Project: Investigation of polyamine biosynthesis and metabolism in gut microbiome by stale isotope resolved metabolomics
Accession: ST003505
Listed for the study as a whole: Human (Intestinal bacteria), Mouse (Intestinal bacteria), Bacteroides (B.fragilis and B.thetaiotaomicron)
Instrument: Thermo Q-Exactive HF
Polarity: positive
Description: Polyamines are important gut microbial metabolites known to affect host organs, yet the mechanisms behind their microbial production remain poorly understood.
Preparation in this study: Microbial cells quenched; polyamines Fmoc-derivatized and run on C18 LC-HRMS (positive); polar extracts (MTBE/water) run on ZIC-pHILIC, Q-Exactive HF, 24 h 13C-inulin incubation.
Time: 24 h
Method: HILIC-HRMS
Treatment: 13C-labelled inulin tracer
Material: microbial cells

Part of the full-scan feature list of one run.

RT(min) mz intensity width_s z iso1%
7.40 80.0501 2.1e6 5 - -
7.40 73.0655 2.5e6 1 - -
7.40 99.0808 2.6e5 5 - -
7.40 548.2181 2.2e5 14 - -
7.42 130.0499 1.8e6 4 1 7
7.42 143.0702 9.6e5 25 - -
7.42 159.1129 2.1e5 13 - -
7.43 136.0215 2.0e6 79 - -
7.43 230.1133 1.9e6 16 1 13
7.43 167.0563 1.7e6 12 - -
7.43 148.0966 1.4e6 7 - -
7.43 205.0858 1.3e6 16 1 18
7.43 150.0671 1.2e6 33 - -
7.43 251.1849 1.2e6 62 1 14
7.43 148.0426 1.0e6 7 1 18
7.43 171.1126 9.6e5 17 - -
7.43 139.1116 9.2e5 40 - -
7.43 236.1125 7.4e5 129 - -
7.43 203.0912 7.2e5 27 - -
7.43 371.1008 6.8e5 3 - -
7.43 70.0658 5.8e5 1 - -
7.43 153.1272 5.6e5 11 - -
7.43 163.0534 5.1e5 56 - -
7.43 167.1565 4.3e5 13 - -
7.43 176.1281 4.2e5 8 - -
7.43 199.1314 4.0e5 10 - -
7.43 239.1386 3.4e5 12 - -
7.43 336.3103 2.6e5 9 - -
7.43 348.2322 2.5e5 3 - -
7.43 206.0666 2.4e5 13 - -
7.43 130.0863 2.3e5 4 - -
7.43 388.1273 2.1e5 2 - -
7.43 383.1543 1.2e6 26 1 19
7.43 305.1452 4.3e5 9 - -
7.43 291.2126 4.1e5 11 - -
7.43 392.2871 3.1e5 4 - -
7.43 159.0764 2.2e5 3 - -
7.43 187.1262 2.0e5 2 - -
7.44 342.1391 8.4e5 7 1 12
7.44 247.1285 7.5e5 11 - -
